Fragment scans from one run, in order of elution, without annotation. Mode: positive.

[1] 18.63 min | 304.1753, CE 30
84.8973 = 0.68
97.9865 = 0.66
107.9263 = 0.69
110.0714 = 0.70
176.8053 = 0.74
220.2581 = 0.72
240.7407 = 0.72
254.1689 = 1.00
278.2864 = 0.68
298.7780 = 0.80

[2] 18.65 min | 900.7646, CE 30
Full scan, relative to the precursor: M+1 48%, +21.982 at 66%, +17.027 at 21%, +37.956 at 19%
198.8195 = 0.91
272.0984 = 1.00
314.0769 = 0.94
362.0910 = 0.88

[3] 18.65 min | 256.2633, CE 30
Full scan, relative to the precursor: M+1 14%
68.3076 = 0.12
110.2995 = 0.11
123.6687 = 0.12
126.4244 = 0.12
202.5910 = 0.12
235.5446 = 0.16
256.2633 = 1.00

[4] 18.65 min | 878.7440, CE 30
109.1012 = 0.50
121.9812 = 0.50
135.1169 = 0.66
184.0738 = 0.70
236.8018 = 0.51
346.3505 = 0.51
453.4285 = 0.81
549.4861 = 0.74
737.6572 = 1.00
811.2002 = 0.55

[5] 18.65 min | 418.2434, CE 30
88.1119 = 1.00
102.1274 = 0.45
123.0405 = 0.26
152.9611 = 0.23

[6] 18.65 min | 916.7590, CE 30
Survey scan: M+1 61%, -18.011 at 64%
101.0008 = 0.24
121.1010 = 0.28
293.2121 = 1.00
348.9121 = 0.26
439.6743 = 0.28
553.3544 = 0.24
719.6598 = 0.27

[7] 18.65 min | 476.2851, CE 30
74.0960 = 0.44
88.1120 = 1.00
99.0162 = 0.32
102.1274 = 0.65
122.1156 = 0.30
129.8452 = 0.33
225.8252 = 0.29
381.1664 = 0.31

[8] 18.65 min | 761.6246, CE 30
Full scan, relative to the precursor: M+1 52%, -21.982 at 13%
94.0117 = 0.16
184.0733 = 0.30
243.8335 = 0.17
274.2017 = 0.21
300.0890 = 0.18
518.8540 = 0.18
535.6307 = 0.17
761.6273 = 1.00

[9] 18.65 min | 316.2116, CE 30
59.6535 = 0.61
84.2491 = 0.56
88.1120 = 1.00
145.3922 = 0.47
241.7048 = 0.49
316.2144 = 0.76

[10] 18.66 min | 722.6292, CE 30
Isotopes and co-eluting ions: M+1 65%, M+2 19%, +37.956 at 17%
117.8567 = 0.97
118.8546 = 0.85
395.1809 = 1.00
478.7304 = 0.95

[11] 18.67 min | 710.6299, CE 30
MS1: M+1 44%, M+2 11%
81.1716 = 0.17
88.1120 = 1.00
193.6716 = 0.19
236.4573 = 0.23
609.5907 = 0.20
663.0694 = 0.29

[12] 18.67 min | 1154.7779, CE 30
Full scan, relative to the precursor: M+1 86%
120.0888 = 0.65
133.0648 = 1.00
163.5649 = 0.30
297.3988 = 0.29
347.6191 = 0.35

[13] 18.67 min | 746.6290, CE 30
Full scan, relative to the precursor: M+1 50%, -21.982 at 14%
89.0597 = 1.00
93.0691 = 0.30
121.1009 = 0.35
133.0862 = 0.51
184.0743 = 0.35
240.7464 = 0.27
423.3467 = 0.29
672.1854 = 0.32

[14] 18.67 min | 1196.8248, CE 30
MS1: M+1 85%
155.8537 = 0.74
251.8054 = 0.78
308.2404 = 1.00
388.4206 = 0.89

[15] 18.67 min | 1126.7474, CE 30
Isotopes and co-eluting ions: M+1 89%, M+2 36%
119.0852 = 1.00
133.0654 = 0.17
356.4402 = 0.11
517.3511 = 0.11
973.9724 = 0.09
1090.3729 = 0.10

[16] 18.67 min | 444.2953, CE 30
88.1118 = 1.00
89.0723 = 0.17
102.1278 = 0.29
237.2076 = 0.18

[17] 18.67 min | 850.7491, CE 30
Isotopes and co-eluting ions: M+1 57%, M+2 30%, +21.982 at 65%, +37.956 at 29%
90.9698 = 0.94
153.0749 = 0.89
304.8628 = 0.97
535.4688 = 1.00

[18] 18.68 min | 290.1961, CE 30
85.9801 = 0.45
127.0754 = 0.55
169.0856 = 1.00
196.1630 = 0.41

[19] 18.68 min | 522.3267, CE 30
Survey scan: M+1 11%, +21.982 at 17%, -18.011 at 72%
60.3229 = 0.26
80.3421 = 0.25
88.1121 = 1.00
89.8063 = 0.25
106.2332 = 0.25
174.2294 = 0.24
377.2921 = 0.28
476.0741 = 0.30

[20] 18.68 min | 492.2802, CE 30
55.9268 = 0.06
76.9960 = 0.06
88.1119 = 0.19
102.1276 = 1.00

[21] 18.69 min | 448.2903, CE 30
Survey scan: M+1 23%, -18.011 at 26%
54.3326 = 0.10
59.0601 = 0.15
63.6301 = 0.12
77.4294 = 0.12
88.1118 = 1.00
129.4415 = 0.10
145.7489 = 0.11

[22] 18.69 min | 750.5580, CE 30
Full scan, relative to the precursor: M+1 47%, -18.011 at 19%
88.1119 = 1.00
177.0346 = 0.03
293.2781 = 0.03

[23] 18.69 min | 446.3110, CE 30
56.6199 = 0.16
58.3553 = 0.14
59.0603 = 0.22
81.6761 = 0.15
88.1119 = 1.00
102.1273 = 0.40
155.6583 = 0.17
353.6167 = 0.15

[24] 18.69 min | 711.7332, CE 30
88.1120 = 0.28
90.0950 = 0.22
205.1662 = 0.18
250.2517 = 1.00
282.1448 = 0.18
630.6212 = 0.29
662.9778 = 0.19

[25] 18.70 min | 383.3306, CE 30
169.8637 = 0.12
179.0164 = 0.12
208.1114 = 0.12
301.0754 = 0.13
383.3309 = 1.00

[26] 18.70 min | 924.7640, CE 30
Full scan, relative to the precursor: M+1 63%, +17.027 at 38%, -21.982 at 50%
184.0740 = 1.00
236.2832 = 0.64
374.8207 = 0.69
457.9034 = 0.79
478.5204 = 0.60
551.7747 = 0.68
581.1722 = 0.62

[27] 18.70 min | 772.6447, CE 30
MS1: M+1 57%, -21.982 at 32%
178.9966 = 0.41
184.0738 = 1.00
451.3727 = 0.54
479.4137 = 0.54

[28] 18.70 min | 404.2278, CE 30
56.0481 = 0.18
59.9620 = 0.17
88.1119 = 1.00
267.7399 = 0.20
314.6572 = 0.25
397.3342 = 0.18

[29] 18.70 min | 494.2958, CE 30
69.7561 = 0.32
74.8219 = 0.27
88.1126 = 0.38
102.1278 = 1.00
128.5685 = 0.30
135.6728 = 0.32

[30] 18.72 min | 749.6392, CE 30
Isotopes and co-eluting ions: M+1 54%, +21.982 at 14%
88.1119 = 1.00
101.3947 = 0.11
283.1037 = 0.11
346.5552 = 0.10
475.6442 = 0.10

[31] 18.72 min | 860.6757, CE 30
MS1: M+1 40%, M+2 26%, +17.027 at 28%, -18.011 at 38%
95.0856 = 0.24
121.1004 = 0.28
184.0736 = 1.00
219.2524 = 0.27
328.3266 = 0.22
602.8723 = 0.31

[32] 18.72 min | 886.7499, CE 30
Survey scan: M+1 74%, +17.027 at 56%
135.1177 = 0.61
184.0745 = 1.00
462.9051 = 0.55
549.4871 = 0.89

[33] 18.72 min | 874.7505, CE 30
95.0853 = 0.48
117.0700 = 0.55
119.0864 = 0.44
133.1018 = 0.43
145.1019 = 0.32
184.0742 = 1.00
214.1226 = 0.34
599.6838 = 0.31
681.4735 = 0.38

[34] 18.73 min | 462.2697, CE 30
53.7595 = 0.39
58.8083 = 0.37
61.5891 = 0.34
63.6978 = 0.43
72.7540 = 0.34
88.1119 = 0.82
98.6792 = 0.35
102.1278 = 1.00
179.1285 = 0.37
194.6431 = 0.33

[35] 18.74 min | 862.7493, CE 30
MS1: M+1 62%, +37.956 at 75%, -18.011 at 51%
121.1029 = 0.26
162.1959 = 0.33
184.0731 = 1.00
536.1531 = 0.30
547.4769 = 0.43
559.4704 = 0.41
587.5071 = 0.55

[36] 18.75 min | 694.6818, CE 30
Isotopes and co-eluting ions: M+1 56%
85.0653 = 0.62
142.1638 = 0.58
260.7553 = 0.57
400.2933 = 0.54
409.3321 = 1.00
410.2653 = 0.58

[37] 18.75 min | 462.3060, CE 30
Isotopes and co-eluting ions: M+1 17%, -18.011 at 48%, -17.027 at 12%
59.0604 = 0.35
66.9505 = 0.28
88.1121 = 1.00
101.9418 = 0.32
102.1277 = 0.65
124.8435 = 0.38
166.9289 = 0.31
293.7421 = 0.32

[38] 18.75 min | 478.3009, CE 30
88.1119 = 1.00

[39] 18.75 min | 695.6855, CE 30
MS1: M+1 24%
74.4440 = 0.41
90.1794 = 0.39
106.3812 = 0.43
116.5402 = 0.43
250.2517 = 1.00
263.9169 = 0.48

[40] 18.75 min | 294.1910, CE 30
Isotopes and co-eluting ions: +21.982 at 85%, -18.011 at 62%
52.9444 = 0.87
84.6702 = 0.77
162.5623 = 1.00
258.1426 = 0.83

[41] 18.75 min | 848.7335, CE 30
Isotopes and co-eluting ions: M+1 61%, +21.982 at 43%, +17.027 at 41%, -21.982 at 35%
123.1165 = 0.52
124.2618 = 0.43
168.4039 = 0.41
184.0735 = 1.00

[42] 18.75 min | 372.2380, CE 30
88.1120 = 1.00
102.1275 = 0.33
297.7872 = 0.27
304.8714 = 0.26

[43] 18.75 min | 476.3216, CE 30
59.0604 = 0.98
88.1121 = 1.00
104.1365 = 0.65
183.1265 = 0.60
436.2332 = 0.58

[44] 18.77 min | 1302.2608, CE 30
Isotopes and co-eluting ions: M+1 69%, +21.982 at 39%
154.0771 = 0.34
250.2529 = 1.00
394.8799 = 0.28
686.2968 = 0.27
730.5906 = 0.25
932.1707 = 0.28
1266.9215 = 0.32

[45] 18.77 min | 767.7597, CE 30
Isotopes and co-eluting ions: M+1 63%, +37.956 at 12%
88.1347 = 0.18
102.1278 = 1.00
113.8557 = 0.18
144.2640 = 0.19
680.7887 = 0.21

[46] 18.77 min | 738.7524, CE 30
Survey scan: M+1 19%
102.1276 = 1.00
103.1314 = 0.24
234.7446 = 0.13
330.7263 = 0.14
430.7211 = 0.13
661.7144 = 0.15
667.2728 = 0.17

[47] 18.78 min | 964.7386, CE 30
103.2355 = 0.73
187.1570 = 1.00
325.9198 = 0.73

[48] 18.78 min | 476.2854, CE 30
59.0606 = 0.37
88.1121 = 1.00
102.1277 = 0.35
234.0233 = 0.34
334.2153 = 0.36
390.2340 = 0.32

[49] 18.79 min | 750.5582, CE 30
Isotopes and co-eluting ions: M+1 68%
88.1119 = 1.00
496.2287 = 0.03

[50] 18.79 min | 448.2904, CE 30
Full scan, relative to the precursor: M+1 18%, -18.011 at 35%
59.0602 = 0.21
88.1121 = 1.00
143.1122 = 0.14
163.2323 = 0.12
230.4353 = 0.11
311.4323 = 0.13

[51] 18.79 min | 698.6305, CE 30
250.2528 = 0.20
251.2364 = 0.07
268.2634 = 0.49
278.2843 = 0.18
286.2738 = 0.22
296.2946 = 0.40
314.3049 = 0.15
662.6440 = 0.31
680.6547 = 1.00
681.6564 = 0.07

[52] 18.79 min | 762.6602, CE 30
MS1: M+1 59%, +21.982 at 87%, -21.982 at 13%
184.0739 = 1.00
397.6835 = 0.82
498.2594 = 0.79

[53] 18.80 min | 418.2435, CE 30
59.0603 = 0.29
88.1118 = 1.00
97.9745 = 0.25
99.0440 = 0.26
376.3700 = 0.25

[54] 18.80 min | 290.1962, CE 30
51.9296 = 0.27
90.9607 = 0.28
135.1063 = 0.33
169.0860 = 1.00
187.9755 = 0.32
205.9899 = 0.28

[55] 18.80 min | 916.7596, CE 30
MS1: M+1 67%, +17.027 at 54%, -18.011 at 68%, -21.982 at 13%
106.9779 = 0.30
135.1173 = 0.35
186.2026 = 0.35
270.0441 = 0.29
293.2109 = 1.00
509.4540 = 0.43
589.5153 = 0.43

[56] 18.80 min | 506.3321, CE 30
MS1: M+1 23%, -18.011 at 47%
54.6962 = 0.15
88.1118 = 1.00
94.3474 = 0.16
102.1282 = 0.18
123.7068 = 0.15
316.6163 = 0.15

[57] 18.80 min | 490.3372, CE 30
59.0603 = 0.28
88.1119 = 1.00
140.9487 = 0.13
301.2758 = 0.12

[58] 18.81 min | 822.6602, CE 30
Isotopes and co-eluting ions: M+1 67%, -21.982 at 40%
95.0853 = 0.73
123.1171 = 0.71
123.9489 = 0.76
184.0743 = 1.00
223.1819 = 0.68
246.0790 = 0.66
337.2687 = 0.62

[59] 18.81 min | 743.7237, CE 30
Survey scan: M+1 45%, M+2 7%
184.0742 = 1.00
270.7640 = 0.87
270.9794 = 0.91
348.7949 = 0.98

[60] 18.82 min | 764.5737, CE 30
88.1120 = 0.08
102.1275 = 1.00
380.6376 = 0.07

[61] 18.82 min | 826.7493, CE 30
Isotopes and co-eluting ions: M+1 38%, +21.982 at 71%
88.1120 = 1.00
184.0736 = 0.57
251.2620 = 0.26
273.7793 = 0.27

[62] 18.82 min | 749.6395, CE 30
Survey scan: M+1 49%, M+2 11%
83.1110 = 0.10
88.1120 = 1.00
205.8423 = 0.08
321.9377 = 0.09

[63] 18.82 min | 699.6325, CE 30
250.2522 = 0.19
268.2633 = 0.45
269.2661 = 0.20
278.2834 = 0.11
286.2734 = 0.17
296.2943 = 0.27
297.2973 = 0.16
663.6490 = 0.27
680.6553 = 0.19
681.6578 = 1.00

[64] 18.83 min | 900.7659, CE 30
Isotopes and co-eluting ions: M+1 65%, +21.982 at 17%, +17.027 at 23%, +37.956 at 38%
147.1886 = 1.00
231.6295 = 0.87
810.3423 = 0.98

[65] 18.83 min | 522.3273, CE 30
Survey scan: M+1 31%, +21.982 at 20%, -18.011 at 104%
74.6449 = 0.35
78.2246 = 0.39
82.1609 = 0.34
88.1120 = 1.00
97.0656 = 0.36
129.5075 = 0.35
199.7374 = 0.35
258.5394 = 0.38

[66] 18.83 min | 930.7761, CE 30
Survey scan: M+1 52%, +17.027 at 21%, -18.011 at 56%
124.1072 = 0.50
174.0717 = 0.61
282.3211 = 0.52
293.2115 = 1.00
325.9370 = 0.56
387.0123 = 0.51

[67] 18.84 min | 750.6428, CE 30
88.1119 = 1.00
89.1152 = 0.04
152.0696 = 0.03
487.8399 = 0.03

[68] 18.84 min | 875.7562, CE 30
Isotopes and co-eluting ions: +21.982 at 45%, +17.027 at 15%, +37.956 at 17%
184.0732 = 1.00
185.0765 = 0.08
561.4838 = 0.11
599.5056 = 0.07

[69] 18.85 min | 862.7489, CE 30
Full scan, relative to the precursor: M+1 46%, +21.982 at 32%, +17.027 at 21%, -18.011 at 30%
95.0851 = 0.69
114.0760 = 0.42
135.1165 = 0.46
184.0744 = 1.00
266.1313 = 0.43
325.8752 = 0.61
575.5067 = 0.69
583.2978 = 0.42
629.3728 = 0.48
733.7537 = 0.46

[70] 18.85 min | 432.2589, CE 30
74.0962 = 0.16
88.1116 = 1.00
102.1279 = 0.17
159.0656 = 0.21

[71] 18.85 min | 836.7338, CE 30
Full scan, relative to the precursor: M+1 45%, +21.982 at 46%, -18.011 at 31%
121.1003 = 0.80
156.9120 = 0.45
184.0734 = 1.00
227.2768 = 0.50
278.7084 = 0.53
589.5249 = 0.79
603.5317 = 0.62
645.9517 = 0.57

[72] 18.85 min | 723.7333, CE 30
88.1121 = 1.00
289.2820 = 0.51
311.0035 = 0.47
496.8484 = 0.52
512.5103 = 0.57

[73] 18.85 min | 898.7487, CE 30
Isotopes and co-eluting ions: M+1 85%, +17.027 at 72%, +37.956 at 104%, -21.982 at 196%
95.0857 = 0.70
135.1168 = 0.78
173.1284 = 0.69
184.0733 = 1.00
585.4859 = 0.69
587.5033 = 0.76

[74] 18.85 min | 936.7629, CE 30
119.0857 = 0.80
175.1477 = 0.47
184.0736 = 1.00
248.0902 = 0.41

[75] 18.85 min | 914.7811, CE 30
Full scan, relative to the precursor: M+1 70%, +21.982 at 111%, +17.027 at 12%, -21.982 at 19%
95.6231 = 0.77
98.3663 = 0.91
135.5485 = 0.82
184.0749 = 1.00
229.9790 = 0.84
232.5221 = 0.99
288.5267 = 0.92
314.8531 = 0.90

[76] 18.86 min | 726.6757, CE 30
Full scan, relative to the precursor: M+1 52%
88.1123 = 0.37
278.2835 = 0.27
279.2713 = 0.26
296.2952 = 1.00
314.3070 = 0.43
404.8266 = 0.25
586.0391 = 0.24
647.0453 = 0.24
690.6757 = 0.28
708.6866 = 0.76

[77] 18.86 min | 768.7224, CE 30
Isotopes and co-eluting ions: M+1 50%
88.1119 = 1.00

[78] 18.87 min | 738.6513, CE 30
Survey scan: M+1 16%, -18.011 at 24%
196.0445 = 0.91
249.7287 = 0.82
334.0849 = 0.77
481.2619 = 0.95
590.7421 = 0.85
694.6707 = 1.00

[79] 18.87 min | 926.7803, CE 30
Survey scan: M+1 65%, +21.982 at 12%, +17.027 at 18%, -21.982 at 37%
148.1761 = 0.51
287.2390 = 0.54
294.7751 = 0.49
402.0691 = 0.45
575.5261 = 0.47
587.5074 = 1.00
611.4980 = 0.52
623.5025 = 0.77
705.9014 = 0.47

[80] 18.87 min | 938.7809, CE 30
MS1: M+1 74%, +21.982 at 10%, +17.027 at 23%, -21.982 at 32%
135.1161 = 0.75
199.1475 = 0.69
204.4800 = 0.65
293.4666 = 0.60
601.5163 = 1.00

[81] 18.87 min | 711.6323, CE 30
88.3118 = 1.00
96.0065 = 0.79
99.5260 = 0.85
262.0509 = 0.78
429.7341 = 0.83

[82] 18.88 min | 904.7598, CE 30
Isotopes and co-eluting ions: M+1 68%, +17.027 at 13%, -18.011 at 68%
95.0855 = 0.55
121.1012 = 0.38
127.9277 = 0.35
135.1172 = 0.40
184.0731 = 0.51
293.2132 = 1.00
351.2506 = 0.36
362.4207 = 0.36
575.5034 = 0.62
681.8718 = 0.39

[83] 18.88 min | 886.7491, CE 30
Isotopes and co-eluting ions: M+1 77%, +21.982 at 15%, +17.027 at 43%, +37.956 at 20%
95.0853 = 0.97
97.1014 = 0.84
109.1009 = 0.76
121.1005 = 0.91
124.9900 = 0.67
132.0914 = 0.69
142.9287 = 0.76
184.0730 = 1.00
197.9944 = 0.71

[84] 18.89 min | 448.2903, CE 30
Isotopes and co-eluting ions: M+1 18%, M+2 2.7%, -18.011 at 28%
74.0963 = 0.12
88.1119 = 1.00
125.0993 = 0.09
372.1436 = 0.11

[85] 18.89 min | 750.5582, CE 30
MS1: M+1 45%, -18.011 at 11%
88.1119 = 1.00
732.7468 = 0.03

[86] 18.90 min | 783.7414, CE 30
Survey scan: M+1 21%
102.1278 = 1.00
184.0748 = 0.24
190.1716 = 0.27
297.9900 = 0.26
462.1046 = 0.27

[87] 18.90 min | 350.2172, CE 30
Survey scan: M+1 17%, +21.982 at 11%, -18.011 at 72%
71.0864 = 0.82
88.3562 = 0.99
108.1225 = 1.00
140.3719 = 0.84
187.3833 = 0.94

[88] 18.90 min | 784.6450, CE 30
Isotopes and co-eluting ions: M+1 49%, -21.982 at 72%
85.0190 = 0.44
95.0858 = 0.50
102.1272 = 0.77
115.0124 = 0.55
184.0733 = 1.00
465.3939 = 0.73
573.6388 = 0.46
639.5160 = 0.43

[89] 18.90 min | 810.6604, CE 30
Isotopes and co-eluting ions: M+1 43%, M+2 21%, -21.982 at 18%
91.0546 = 0.41
95.0855 = 0.85
109.1010 = 0.49
121.1012 = 1.00
129.8844 = 0.42
131.0859 = 0.48
145.1019 = 0.56
184.0741 = 0.71
491.4092 = 0.95

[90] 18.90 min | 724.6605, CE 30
106.1465 = 0.85
119.8613 = 0.80
153.8711 = 0.82
373.2292 = 1.00
398.7807 = 0.90
519.3424 = 0.89

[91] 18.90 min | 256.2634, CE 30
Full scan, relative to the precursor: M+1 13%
139.0128 = 0.10
247.2571 = 0.09
256.2631 = 1.00

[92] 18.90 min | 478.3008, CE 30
88.1118 = 1.00

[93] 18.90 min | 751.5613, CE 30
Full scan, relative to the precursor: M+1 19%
88.1119 = 1.00
89.1155 = 0.08
106.7164 = 0.06

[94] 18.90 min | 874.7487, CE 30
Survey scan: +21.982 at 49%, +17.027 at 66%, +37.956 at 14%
121.1006 = 0.12
184.0729 = 1.00
202.1486 = 0.10
250.9658 = 0.11

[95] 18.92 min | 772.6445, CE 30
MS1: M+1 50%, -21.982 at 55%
83.0849 = 0.34
95.0854 = 0.44
121.1014 = 0.31
184.0741 = 1.00
297.2430 = 0.26
464.7465 = 0.27
486.3942 = 0.26
505.4283 = 0.64
529.4286 = 0.38
543.4391 = 0.37

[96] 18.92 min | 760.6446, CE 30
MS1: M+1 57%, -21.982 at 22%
89.0592 = 0.43
95.0857 = 0.48
109.1012 = 0.52
121.1016 = 0.39
147.1174 = 0.37
184.0734 = 0.36
294.8704 = 0.26
461.3584 = 0.32
491.4115 = 0.61
517.4289 = 1.00

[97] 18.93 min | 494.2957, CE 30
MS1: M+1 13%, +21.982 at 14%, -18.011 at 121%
59.0605 = 0.67
68.0461 = 0.55
78.8732 = 0.54
88.1119 = 0.91
102.1274 = 1.00

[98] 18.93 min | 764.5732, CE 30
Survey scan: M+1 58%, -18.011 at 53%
102.1276 = 1.00
103.9793 = 0.06
271.8422 = 0.06
327.9207 = 0.05
400.7189 = 0.05
745.9849 = 0.06
746.1490 = 0.06

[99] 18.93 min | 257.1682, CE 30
69.0382 = 0.17
175.0904 = 0.21
225.1017 = 0.16
257.1685 = 1.00

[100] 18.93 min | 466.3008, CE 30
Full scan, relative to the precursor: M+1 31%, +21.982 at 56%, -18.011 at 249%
88.1117 = 1.00
92.8637 = 0.75
97.0648 = 0.97
102.1275 = 0.83

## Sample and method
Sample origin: Caenorhabditis elegans
Instrument: Thermo Orbitrap ID-X Tribrid
Study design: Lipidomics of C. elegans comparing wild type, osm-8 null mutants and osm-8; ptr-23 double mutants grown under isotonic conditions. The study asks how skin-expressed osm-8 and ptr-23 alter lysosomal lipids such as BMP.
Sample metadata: genotype: wild type; material: whole worms (day 1 adults); medium: NGM plates with OP50, 51 mM NaCl; time: day 1 adult; method: positive mode lipidomics, C18
Project: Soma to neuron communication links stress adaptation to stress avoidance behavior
